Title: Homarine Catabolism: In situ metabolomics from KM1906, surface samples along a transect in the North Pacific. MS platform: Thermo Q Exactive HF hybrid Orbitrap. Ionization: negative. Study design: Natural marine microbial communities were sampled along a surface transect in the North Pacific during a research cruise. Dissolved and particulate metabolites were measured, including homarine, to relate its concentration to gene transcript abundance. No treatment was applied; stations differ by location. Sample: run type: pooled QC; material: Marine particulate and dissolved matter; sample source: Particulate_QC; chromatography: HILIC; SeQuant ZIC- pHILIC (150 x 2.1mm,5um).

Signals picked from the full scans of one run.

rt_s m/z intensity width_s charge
593 236.928 5.9e4 49 -
593 90.009 5.5e4 14 -
593 144.056 5.4e4 4 -
593 124.051 5.3e4 6 -
593 162.067 4.7e4 7 -
594 148.051 1.2e5 7 -
594 212.940 9.1e4 19 -
594 199.954 9.0e4 49 -
594 136.051 8.9e4 9 -
594 214.937 7.9e4 17 -
594 107.024 7.8e4 10 -
594 259.936 4.9e4 13 -
594 377.086 4.7e4 49 -
595 180.044 7.2e4 12 -
595 110.035 6.9e4 35 -
595 108.019 5.6e4 15 -
595 125.035 5.3e4 29 -
596 197.957 1.9e5 90 -
596 145.051 1.7e5 4 -
596 65.013 8.8e4 8 -
596 196.074 6.5e4 14 -
596 61.001 4.6e4 10 -
597 253.942 6.8e4 41 -
597 159.077 5.2e4 18 -
598 187.097 3.7e5 16 1
598 247.061 4.6e4 26 -
600 254.939 1.4e5 40 -
601 91.966 7.1e4 12 -
602 150.055 1.0e5 16 -
602 214.081 7.7e4 20 -
602 269.115 6.1e4 19 -
603 471.943 4.8e4 16 -
604 127.050 2.0e5 14 -
604 120.056 1.1e5 6 -
604 133.051 9.7e4 11 -
604 186.078 6.6e4 16 -
604 175.061 6.2e4 16 -
604 98.024 5.2e4 42 -
605 107.035 2.6e5 5 -
605 132.056 2.2e5 5 -
605 145.051 1.7e5 5 -
605 131.035 1.4e5 6 -
605 91.029 1.1e5 8 -
605 130.040 9.5e4 7 -
605 157.036 4.8e4 14 -
606 108.919 1.5e5 14 -
606 65.013 1.0e5 5 -
607 74.939 3.8e5 27 -
608 92.959 2.3e5 23 -
609 677.664 5.9e4 5 -
610 306.088 7.9e4 9 -
610 594.498 5.4e4 7 -
610 658.000 5.1e4 4 -
611 270.111 2.3e5 12 -
611 272.109 8.2e4 13 -
612 128.899 3.4e5 86 -
612 167.047 5.7e4 10 -
612 81.045 7.2e4 17 -
614 134.035 8.7e4 12 -
616 143.045 1.6e5 14 -
617 91.966 1.1e5 17 -
617 541.496 4.6e4 13 -
618 181.071 1.4e5 16 -
619 187.061 8.7e4 17 -
619 169.008 8.0e4 19 -
620 74.939 4.1e5 11 -
620 253.093 1.1e5 12 -
620 218.051 6.6e4 15 -
620 93.019 5.2e4 19 -
621 285.046 7.2e4 13 -
621 606.329 7.0e4 7 -
622 292.070 8.7e4 16 -
622 164.038 5.8e4 14 -
622 677.664 4.7e4 5 -
623 219.045 3.2e5 17 -
625 122.035 9.2e4 5 -
625 118.040 6.7e4 13 -
625 175.062 4.6e4 12 -
628 675.667 4.5e4 17 -
629 110.916 8.4e4 23 -
629 426.322 6.0e4 14 -
629 748.336 4.5e4 5 -
630 785.666 5.0e4 9 -
631 315.905 4.5e4 13 -
631 518.988 5.5e4 6 -
632 327.120 2.4e5 15 1
632 107.035 2.4e5 4 -
632 145.051 1.7e5 5 -
632 131.035 1.1e5 10 -
632 159.067 7.1e4 16 -
632 214.081 6.0e4 9 -
632 480.656 5.6e4 9 -
634 250.049 1.0e5 119 -
634 553.325 5.7e4 23 -
634 800.007 4.5e4 12 -
636 481.323 5.0e4 14 -
636 245.114 4.7e4 24 -
637 604.330 5.1e4 11 -
637 283.130 5.1e4 24 -
638 61.995 4.4e5 4 -
638 152.995 7.2e4 12 -
638 821.003 5.5e4 6 -
639 133.051 8.9e4 4 -
639 186.078 7.1e4 12 -
639 155.020 4.7e4 18 -
640 273.121 1.5e5 18 -
640 246.047 1.5e5 14 -
640 173.081 7.4e4 12 -
640 677.998 6.5e4 6 -
640 463.655 6.3e4 20 -
640 215.074 4.9e4 7 -
641 338.966 2.1e5 14 1
641 588.660 9.5e4 12 -
641 227.023 6.0e4 45 -
642 703.500 4.9e4 21 -
643 149.045 7.3e4 14 -
644 302.989 9.7e4 13 -
644 123.901 7.2e4 42 -
644 406.991 6.1e4 15 -
644 342.960 4.9e4 9 -
644 398.909 4.7e4 10 -
645 130.809 1.2e5 9 -
645 172.007 5.3e4 36 -
645 130.968 4.9e4 8 -
645 359.979 4.9e4 22 -
646 748.335 5.7e4 11 -
647 288.104 1.9e5 14 -
647 345.130 1.7e5 14 1
647 642.995 1.2e5 24 -
647 785.667 1.0e5 15 -
647 624.662 8.7e4 19 3
647 287.110 7.8e4 9 -
647 405.992 7.6e4 18 -
647 729.004 7.1e4 20 -
647 820.339 6.9e4 6 -
647 733.997 5.3e4 14 -
647 546.488 5.2e4 9 -
647 604.331 5.0e4 7 -
647 412.982 4.7e4 24 -
648 355.984 4.2e5 23 -
648 330.481 3.8e5 32 -
648 358.980 2.3e5 17 -
648 91.966 2.1e5 32 -
648 127.942 2.1e5 26 -
648 327.486 2.1e5 28 -
648 408.988 1.9e5 16 -
648 622.998 1.8e5 25 -
648 437.486 1.8e5 15 -
648 516.991 1.7e5 8 -
648 598.493 1.5e5 12 -
648 804.002 1.3e5 4 -
648 800.673 1.1e5 15 -
648 438.485 1.1e5 16 -
648 782.338 1.1e5 4 -
648 803.336 9.7e4 12 -
648 466.983 9.4e4 15 -
648 643.660 9.1e4 12 -
648 662.660 6.6e4 16 -
648 765.337 6.0e4 32 -
649 329.483 4.3e5 27 -
649 236.114 3.9e5 11 1
649 839.005 1.8e5 21 3
649 353.987 1.7e5 22 -
649 692.670 1.3e5 15 1
649 642.330 1.3e5 15 -
649 160.061 1.3e5 16 -
649 544.491 1.2e5 13 -
649 497.659 1.2e5 12 -
649 599.491 1.0e5 16 -
649 332.479 9.5e4 23 -
649 622.664 9.2e4 20 -
649 541.496 8.9e4 6 -
649 767.335 8.8e4 13 -
649 567.997 8.3e4 19 -
649 731.001 8.0e4 15 -
649 481.322 7.6e4 13 -
649 481.988 7.0e4 16 -
649 300.984 6.9e4 16 -
649 301.141 6.0e4 12 -
649 566.999 5.9e4 14 -
649 409.320 5.3e4 9 -
649 409.986 3.6e5 20 -
649 357.982 2.8e5 20 -
649 677.000 2.1e5 9 -
649 697.330 1.6e5 14 -
649 659.332 1.5e5 14 -
649 491.488 1.4e5 29 -
649 621.999 1.4e5 31 -
649 834.678 1.3e5 15 -
649 595.497 1.3e5 14 -
649 514.994 1.1e5 15 -
649 786.999 1.1e5 15 -
649 445.987 1.0e5 12 -
649 487.494 9.9e4 20 -
649 640.333 9.8e4 14 -
649 203.056 9.2e4 12 -
649 385.482 9.1e4 16 -
649 675.668 8.9e4 18 3
649 600.490 8.0e4 11 -
649 496.994 7.8e4 9 -
649 819.672 7.3e4 21 -
649 501.653 7.0e4 6 -
649 518.655 6.4e4 12 -
649 130.502 5.2e4 15 -
649 128.513 4.6e4 15 -
650 836.675 2.5e5 14 3
650 489.491 2.5e5 17 -
650 596.496 1.6e5 24 -
650 499.656 1.5e5 20 -
650 768.000 1.0e5 6 -
650 276.480 1.0e5 20 -
650 661.995 1.0e5 6 -
650 428.985 9.2e4 15 -
650 513.996 8.3e4 19 -
650 766.669 7.9e4 15 -
650 839.668 7.4e4 19 -
650 819.007 6.5e4 13 -
650 836.508 6.2e4 7 -
650 426.322 5.6e4 15 -
650 593.501 5.6e4 12 -
650 728.005 5.5e4 16 -
651 106.922 3.2e5 33 -
651 694.667 3.1e5 12 -
651 383.485 2.3e5 24 -
651 174.076 2.3e5 12 -
651 381.488 2.0e5 11 -
651 436.488 2.0e5 15 -
651 696.665 1.9e5 14 -
651 460.993 1.9e5 27 -
651 784.337 1.5e5 7 -
651 302.981 1.3e5 23 -
651 500.322 1.3e5 13 -
651 252.973 1.2e5 33 -
651 625.993 1.1e5 15 1
651 678.331 9.7e4 11 -
651 623.330 9.6e4 12 -
651 277.478 8.8e4 5 -
651 352.989 8.6e4 14 -
651 730.668 8.0e4 17 -
651 804.666 8.0e4 8 -
651 380.489 6.7e4 15 -
651 755.505 6.1e4 16 -
651 493.485 5.9e4 21 -
651 410.651 5.9e4 7 -
651 479.991 5.9e4 11 -
651 607.659 5.6e4 22 -
651 439.484 5.4e4 33 -
651 123.951 4.6e4 14 -
652 838.006 4.2e5 15 -
652 695.999 3.0e5 14 -
652 695.333 2.9e5 15 -
652 83.024 2.8e5 6 -
652 693.336 2.4e5 12 1
652 783.006 2.1e5 13 -
652 199.970 1.8e5 43 -
652 641.664 1.7e5 10 -
652 659.998 1.4e5 11 -
652 677.666 1.3e5 9 -
652 570.993 1.3e5 20 -
652 551.994 1.3e5 11 -
652 678.997 1.2e5 12 -
652 109.040 1.2e5 8 -
652 516.658 1.2e5 17 -
652 658.666 1.2e5 15 -
652 661.329 1.1e5 13 -
652 426.988 1.1e5 16 -
652 92.024 1.1e5 8 -
652 550.662 1.1e5 8 -
652 840.668 1.0e5 14 3
652 606.994 9.9e4 10 -
652 782.007 9.8e4 15 -
652 500.988 9.6e4 11 -
652 515.326 9.4e4 15 -
652 764.672 9.1e4 9 -
652 605.662 8.4e4 18 -
652 553.325 7.9e4 14 -
652 133.051 7.0e4 8 -
652 818.341 6.5e4 10 -
652 644.326 5.8e4 13 -
652 625.327 5.7e4 13 -
652 540.497 5.7e4 9 -
653 836.009 3.7e5 14 1
653 840.004 2.7e5 15 1
653 694.001 2.6e5 15 1
653 515.993 2.4e5 23 -
653 785.003 2.2e5 14 1
653 517.990 2.1e5 15 1
653 461.991 2.0e5 24 -
653 488.492 1.9e5 11 -
653 692.005 1.8e5 6 -
653 498.990 1.6e5 15 -
653 640.998 1.6e5 14 -
653 732.001 1.6e5 10 1
653 660.663 1.5e5 13 -
653 543.493 1.4e5 14 -
653 552.659 1.4e5 12 -
653 498.325 1.4e5 14 -
653 604.997 1.3e5 11 -
653 568.996 1.3e5 13 -
653 730.003 1.3e5 18 -
653 551.328 1.2e5 13 -
653 801.339 1.1e5 15 -
653 658.000 1.1e5 17 -
653 697.995 1.0e5 16 -
653 783.670 9.8e4 15 3
653 587.994 9.3e4 24 -
653 731.334 9.3e4 15 -
653 428.320 9.2e4 9 -
653 675.002 9.2e4 12 -
653 589.326 9.0e4 9 -
653 729.337 8.8e4 7 -
653 800.007 8.2e4 14 -
653 728.670 8.1e4 11 -
653 480.657 8.0e4 18 -
653 587.328 7.5e4 16 -
653 799.342 7.4e4 13 -
653 482.654 7.0e4 18 -
653 838.504 6.9e4 10 -
653 679.662 6.8e4 16 -
653 572.989 6.6e4 24 -
653 698.661 6.1e4 15 -
653 768.666 5.2e4 14 -
653 496.328 4.6e4 11 -
654 837.341 4.2e5 12 1
654 838.672 2.6e5 14 -
654 407.989 2.5e5 21 -
654 490.490 2.3e5 15 -
654 411.983 2.2e5 22 -
654 331.480 2.2e5 22 -
654 623.996 2.1e5 15 -
654 410.985 2.1e5 15 -
654 597.495 2.0e5 14 -
654 542.495 1.7e5 5 -
654 802.670 1.4e5 15 -
654 802.004 1.3e5 19 -
654 569.994 1.2e5 13 -
654 594.499 1.2e5 11 -
654 835.011 1.2e5 8 3
654 434.491 1.2e5 11 -
654 275.481 1.1e5 15 -
654 517.324 1.1e5 14 -
654 834.012 1.0e5 11 -
654 786.334 1.0e5 15 -
654 639.667 9.7e4 15 -
654 571.991 8.8e4 12 -
654 545.490 8.6e4 22 -
654 657.335 8.6e4 20 -
654 492.487 8.5e4 15 -
654 656.669 8.1e4 9 -
654 749.000 7.9e4 5 -
654 766.004 7.2e4 16 -
654 304.978 7.2e4 15 -
654 554.657 6.9e4 11 -
654 651.496 6.8e4 15 -
654 586.663 6.2e4 11 -
654 758.501 5.8e4 23 -
655 354.986 4.2e5 20 -
655 328.484 3.7e5 32 -
655 250.976 3.4e5 33 -
655 108.919 3.3e5 31 -
655 246.982 3.2e5 33 -
655 299.986 2.6e5 21 -
655 464.986 2.6e5 31 1
655 384.483 2.1e5 13 -
655 305.977 2.0e5 24 -
655 435.489 1.9e5 14 -
655 110.916 1.2e5 19 -
655 146.966 1.2e5 20 -
655 606.328 1.1e5 14 -
655 427.654 9.7e4 13 -
655 445.322 8.3e4 23 -
655 413.980 7.5e4 16 -
655 649.499 7.3e4 10 -
655 648.501 5.9e4 8 -
655 696.329 5.0e4 13 -
655 691.306 4.9e4 4 -
656 382.486 2.1e5 23 -
656 128.814 1.3e5 14 -
656 621.000 1.0e5 18 -
656 756.503 6.6e4 6 -
656 307.974 6.0e4 28 -
656 705.498 4.9e4 8 -
656 459.994 4.8e4 24 -
656 652.495 4.7e4 8 -
657 247.059 7.4e4 12 -
657 199.020 6.4e4 5 -
658 174.045 2.9e5 5 -
658 176.042 1.6e5 5 -
658 129.018 1.3e5 29 -
658 118.050 1.2e5 14 -
658 249.055 4.6e4 17 -
659 163.043 2.4e5 10 -
659 217.030 2.0e5 28 -
659 150.860 1.3e5 28 -
659 131.277 5.8e4 23 -
660 243.099 3.5e5 11 1
660 329.923 1.4e5 8 -
660 191.019 9.2e4 12 -
660 97.972 7.1e4 14 -
660 132.804 6.1e4 12 -
